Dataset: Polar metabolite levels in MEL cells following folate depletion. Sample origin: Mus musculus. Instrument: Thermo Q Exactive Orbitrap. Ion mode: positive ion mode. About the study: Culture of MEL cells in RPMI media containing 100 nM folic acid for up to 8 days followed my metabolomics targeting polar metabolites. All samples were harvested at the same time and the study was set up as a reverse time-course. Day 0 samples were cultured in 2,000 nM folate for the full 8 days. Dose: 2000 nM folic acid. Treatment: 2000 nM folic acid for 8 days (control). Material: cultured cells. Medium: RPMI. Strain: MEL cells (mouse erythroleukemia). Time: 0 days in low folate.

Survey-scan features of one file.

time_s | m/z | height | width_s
345 | 120.065 | 6.3e4 | 22
347 | 344.163 | 2.1e5 | 26
347 | 88.050 | 1.5e5 | 14
347 | 217.101 | 1.1e5 | 14
347 | 257.152 | 8.9e4 | 7
347 | 172.097 | 6.6e4 | 6
347 | 282.221 | 6.3e4 | 10
348 | 246.170 | 6.8e4 | 10
350 | 112.087 | 4.2e5 | 6
350 | 165.113 | 2.2e5 | 17
350 | 409.183 | 1.3e5 | 271
350 | 117.066 | 8.8e4 | 11
350 | 168.113 | 8.6e4 | 10
350 | 195.088 | 8.4e4 | 7
350 | 808.581 | 7.2e4 | 6
350 | 252.053 | 6.9e4 | 7
351 | 157.133 | 4.7e5 | 354
351 | 162.069 | 3.7e5 | 13
352 | 132.096 | 1.3e5 | 9
352 | 132.107 | 9.7e4 | 6
352 | 186.196 | 7.2e4 | 19
352 | 247.166 | 7.0e4 | 27
352 | 432.280 | 6.8e4 | 4
354 | 184.058 | 3.0e5 | 24
354 | 91.743 | 1.0e5 | 21
354 | 139.113 | 8.1e4 | 6
354 | 193.133 | 6.7e4 | 10
355 | 223.093 | 5.2e5 | 11
355 | 273.119 | 2.0e5 | 11
355 | 123.040 | 1.2e5 | 72
355 | 360.977 | 1.1e5 | 29
355 | 283.190 | 7.7e4 | 7
357 | 115.061 | 1.5e5 | 16
357 | 131.053 | 1.3e5 | 24
357 | 162.021 | 1.1e5 | 13
357 | 128.058 | 1.1e5 | 14
357 | 570.457 | 1.0e5 | 61
357 | 242.158 | 9.1e4 | 30
357 | 300.120 | 9.0e4 | 21
357 | 196.072 | 8.3e4 | 9
357 | 113.047 | 8.0e4 | 10
357 | 141.123 | 7.5e4 | 6
358 | 126.053 | 3.8e5 | 16
358 | 114.055 | 1.4e5 | 71
358 | 117.074 | 1.3e5 | 20
358 | 471.105 | 1.2e5 | 20
358 | 143.056 | 1.0e5 | 20
358 | 236.124 | 8.6e4 | 10
358 | 772.584 | 8.4e4 | 14
358 | 774.634 | 8.2e4 | 13
360 | 84.044 | 5.9e5 | 26
360 | 206.040 | 1.9e5 | 24
360 | 469.436 | 1.8e5 | 18
360 | 134.106 | 1.6e5 | 17
360 | 162.131 | 1.3e5 | 16
360 | 240.142 | 1.1e5 | 29
360 | 196.083 | 8.8e4 | 14
360 | 184.133 | 7.6e4 | 71
360 | 160.152 | 7.0e4 | 21
360 | 279.093 | 7.0e4 | 16
360 | 458.274 | 6.4e4 | 4
360 | 256.154 | 6.3e4 | 4
360 | 260.185 | 6.1e4 | 9
361 | 162.069 | 4.7e5 | 11
361 | 370.233 | 2.7e5 | 20
361 | 162.086 | 1.6e5 | 4
361 | 291.069 | 1.3e5 | 15
361 | 314.146 | 8.8e4 | 17
361 | 517.421 | 7.0e4 | 13
361 | 377.251 | 6.9e4 | 9
361 | 200.128 | 6.7e4 | 100
361 | 286.117 | 6.6e4 | 7
361 | 211.075 | 6.2e4 | 13
362 | 162.084 | 3.5e5 | 6
362 | 252.102 | 2.1e5 | 16
362 | 269.211 | 1.2e5 | 49
362 | 773.623 | 7.0e4 | 17
362 | 444.270 | 6.4e4 | 7
362 | 259.119 | 6.2e4 | 7
364 | 137.046 | 5.8e5 | 21
364 | 168.090 | 1.6e5 | 21
364 | 280.150 | 1.6e5 | 13
364 | 444.331 | 9.6e4 | 237
364 | 808.582 | 6.9e4 | 7
364 | 430.157 | 6.3e4 | 6
364 | 139.125 | 6.1e4 | 10
365 | 119.090 | 4.7e5 | 44
365 | 132.107 | 1.7e5 | 9
365 | 133.099 | 1.3e5 | 16
365 | 180.102 | 7.8e4 | 9
365 | 205.118 | 7.5e4 | 6
365 | 252.053 | 6.4e4 | 10
365 | 354.284 | 6.1e4 | 6
367 | 190.107 | 5.3e5 | 121
367 | 269.088 | 3.8e5 | 18
367 | 162.020 | 1.0e5 | 7
367 | 129.066 | 8.0e4 | 10
367 | 719.577 | 6.8e4 | 24
367 | 257.074 | 6.5e4 | 6
367 | 298.346 | 6.3e4 | 4
368 | 125.107 | 6.8e4 | 27
368 | 297.242 | 6.5e4 | 11
368 | 162.132 | 6.2e4 | 7
370 | 138.048 | 7.1e5 | 7
370 | 199.180 | 2.0e5 | 407
370 | 185.165 | 1.8e5 | 45
370 | 570.457 | 8.4e4 | 10
370 | 166.097 | 7.3e4 | 10
370 | 160.097 | 7.1e4 | 6
370 | 340.267 | 6.6e4 | 13
370 | 308.185 | 6.4e4 | 10
371 | 205.086 | 6.4e4 | 22
371 | 253.997 | 6.2e4 | 30
372 | 170.117 | 6.2e4 | 20
375 | 155.154 | 7.1e4 | 14
375 | 247.166 | 6.9e4 | 59
375 | 214.127 | 6.7e4 | 10
377 | 151.056 | 6.4e4 | 6
378 | 156.065 | 7.4e4 | 9
378 | 180.102 | 6.3e4 | 59
380 | 133.032 | 7.0e5 | 10
380 | 182.190 | 1.9e5 | 32
381 | 207.061 | 3.2e5 | 53
381 | 235.092 | 3.1e5 | 60
381 | 238.092 | 1.4e5 | 19
381 | 159.092 | 1.4e5 | 13
381 | 162.112 | 1.4e5 | 17
381 | 150.064 | 7.0e4 | 10
381 | 150.052 | 6.9e4 | 10
381 | 151.057 | 6.8e4 | 7
383 | 158.068 | 6.3e5 | 23
383 | 199.107 | 5.2e5 | 23
383 | 104.053 | 2.4e5 | 22
383 | 203.102 | 2.0e5 | 39
383 | 295.023 | 1.1e5 | 14
383 | 245.222 | 1.0e5 | 135
383 | 105.954 | 7.4e4 | 30
383 | 570.456 | 7.3e4 | 22
384 | 210.061 | 5.1e5 | 38
385 | 133.032 | 7.7e5 | 13
385 | 383.399 | 7.0e5 | 59
385 | 155.069 | 6.1e5 | 23
385 | 215.131 | 1.3e5 | 20
385 | 157.071 | 1.3e5 | 19
385 | 155.075 | 1.2e5 | 23
385 | 140.044 | 1.1e5 | 23
385 | 428.083 | 8.5e4 | 4
387 | 154.056 | 2.0e5 | 22
387 | 148.043 | 1.8e5 | 25
387 | 151.057 | 7.4e4 | 7
388 | 109.063 | 2.0e5 | 23
388 | 156.066 | 1.0e5 | 14
390 | 384.402 | 2.1e5 | 51
390 | 232.092 | 1.6e5 | 16
390 | 377.161 | 1.5e5 | 12
390 | 371.147 | 1.2e5 | 12
391 | 156.065 | 1.1e5 | 10
391 | 234.982 | 1.1e5 | 79
391 | 193.053 | 9.3e4 | 36
391 | 120.065 | 7.2e4 | 32
391 | 136.021 | 6.8e4 | 65
391 | 190.034 | 6.5e4 | 51
391 | 102.055 | 6.2e4 | 22
393 | 138.055 | 4.2e5 | 23
393 | 371.128 | 4.0e5 | 18
393 | 260.053 | 2.4e5 | 20
393 | 293.151 | 1.9e5 | 20
393 | 126.055 | 1.6e5 | 25
393 | 370.132 | 1.1e5 | 20
393 | 325.160 | 1.0e5 | 15
393 | 248.093 | 9.9e4 | 17
393 | 187.079 | 9.4e4 | 20
393 | 230.083 | 7.4e4 | 20
393 | 170.117 | 6.6e4 | 41
393 | 252.118 | 6.3e4 | 12
394 | 144.065 | 3.5e5 | 23
394 | 168.065 | 1.2e5 | 22
395 | 245.082 | 9.1e4 | 20
395 | 269.159 | 6.6e4 | 17
397 | 365.172 | 2.3e5 | 16
397 | 103.955 | 1.3e5 | 88
397 | 244.092 | 7.8e4 | 14
397 | 292.154 | 6.5e4 | 16
397 | 268.158 | 3.8e5 | 17
401 | 326.070 | 6.1e4 | 22
403 | 246.094 | 1.8e5 | 17
403 | 118.122 | 1.0e5 | 25
404 | 159.149 | 6.2e5 | 329
406 | 116.126 | 1.0e5 | 234
407 | 178.122 | 2.4e5 | 25
407 | 90.091 | 1.3e5 | 28
409 | 166.107 | 2.5e5 | 19
413 | 158.165 | 6.6e5 | 348
413 | 190.012 | 2.6e5 | 13
413 | 318.129 | 2.5e5 | 19
413 | 197.114 | 1.6e5 | 16
413 | 229.154 | 9.4e4 | 31
413 | 131.118 | 8.4e4 | 55
413 | 153.054 | 7.5e4 | 15
413 | 142.122 | 7.5e4 | 35
